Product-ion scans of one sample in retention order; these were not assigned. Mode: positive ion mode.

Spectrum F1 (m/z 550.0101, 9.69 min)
mass/charge: 74.936 90.950 92.948 95.013 108.958 115.965 117.962 133.973 232.932 245.936 246.922 247.936 250.913 317.940
Abund: 41 76 26 66 32 95 31 77 22 23 40 100 57 26

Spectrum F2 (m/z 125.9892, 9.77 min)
mass/charge: 81.075 84.046 84.963 102.973 115.949 120.983
Abund: 6 4 100 42 5 11

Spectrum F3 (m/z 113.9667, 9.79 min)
mass/charge: 90.951 100.947 108.961 110.966 113.967
Abund: 100 18 38 2 5

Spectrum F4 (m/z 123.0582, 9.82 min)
mass/charge: 78.038 79.001 80.053 84.942 90.952 96.049 99.936 99.952 106.033 108.961 109.947 113.965 117.962 123.058
Abund: 26 12 84 6 33 49 9 66 10 15 4 9 16 100

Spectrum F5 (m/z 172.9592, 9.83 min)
mass/charge: 84.962 85.949 88.015 89.910 90.908 108.915 109.103 122.024 131.935 131.959 132.978 140.947 145.011 149.946
Abund: 100 33 19 17 30 43 31 61 31 17 18 18 22 32

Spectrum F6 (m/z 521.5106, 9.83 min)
mass/charge: 106.970 111.004 115.960 120.981 217.081 239.915 246.918 247.936 256.974 320.919 326.902 335.202 471.493 495.793
Abund: 21 17 22 19 18 19 18 100 18 31 19 18 19 19

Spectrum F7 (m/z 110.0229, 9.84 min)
mass/charge: 75.005 78.001 84.002 86.011 87.007 90.949 95.017 96.012 97.012 98.961 99.018 99.950 99.955 106.025
Abund: 5 4 4 7 100 5 3 88 8 5 4 4 5 4

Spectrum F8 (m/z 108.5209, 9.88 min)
mass/charge: 82.985 86.010 87.008 95.015 96.012 97.015 99.951 106.963
Abund: 8 7 100 39 76 8 22 11

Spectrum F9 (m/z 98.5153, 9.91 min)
mass/charge: 80.053 87.007 89.045 90.948 96.010
Abund: 22 32 38 100 22

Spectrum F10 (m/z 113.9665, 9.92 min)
mass/charge: 90.950 100.946 108.961 113.967
Abund: 100 17 54 3

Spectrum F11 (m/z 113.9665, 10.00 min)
mass/charge: 89.955 90.951 91.951 100.946 108.961 113.964
Abund: 2 100 3 13 37 3

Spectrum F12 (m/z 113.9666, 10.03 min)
mass/charge: 90.951 100.946 108.961
Abund: 100 15 31

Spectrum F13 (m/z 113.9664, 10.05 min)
mass/charge: 89.953 90.951 100.947 108.961
Abund: 2 100 15 31

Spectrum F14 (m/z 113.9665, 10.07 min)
mass/charge: 90.950 100.947 108.961 113.967
Abund: 100 16 45 5

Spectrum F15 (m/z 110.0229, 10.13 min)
mass/charge: 75.000 78.004 83.000 87.007 88.953 90.908 90.950 95.016 96.013 96.908 98.957 99.951 105.019 106.966
Abund: 9 5 4 76 3 4 16 10 100 2 5 8 16 3

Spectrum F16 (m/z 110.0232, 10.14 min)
mass/charge: 78.003 86.010 87.009 88.028 88.956 90.951 96.013 96.096 97.013 97.923 99.954 102.950 105.017 105.109
Abund: 7 9 87 6 5 18 100 4 7 6 28 4 37 3

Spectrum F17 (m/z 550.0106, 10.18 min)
mass/charge: 95.010 115.962 133.974 134.976 151.983 159.003 193.001 247.935 250.920 254.969 262.935 299.928 321.940 462.247
Abund: 21 62 100 18 51 18 19 25 23 34 20 30 21 26

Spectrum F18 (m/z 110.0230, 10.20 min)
mass/charge: 83.049 86.008 87.008 88.007 89.942 95.017 96.012 96.040 97.014 99.951 100.949
Abund: 6 3 72 4 5 6 100 2 7 9 4

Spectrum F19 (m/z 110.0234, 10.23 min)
mass/charge: 75.002 78.002 83.000 86.010 87.007 95.987 96.013 97.012 98.949 99.015 99.954 104.021 105.019
Abund: 4 4 4 9 100 2 33 5 4 5 9 5 17

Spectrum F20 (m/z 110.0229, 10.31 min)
mass/charge: 82.017 83.953 86.009 87.008 90.951 96.013 99.950 104.018 105.020
Abund: 8 11 20 56 5 100 11 9 8

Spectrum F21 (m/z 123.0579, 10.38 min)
mass/charge: 80.053 96.044 108.960 123.058
Abund: 100 25 6 86

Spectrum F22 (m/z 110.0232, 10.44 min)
mass/charge: 81.074 87.006 88.004 96.012 97.015 99.949 100.947 107.966
Abund: 7 19 10 100 4 9 6 10

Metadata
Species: Mus musculus
Acquired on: maXis
Material: ear tissue
Project: Molecular changes associated with cutaneous leishmaniasis
Accession: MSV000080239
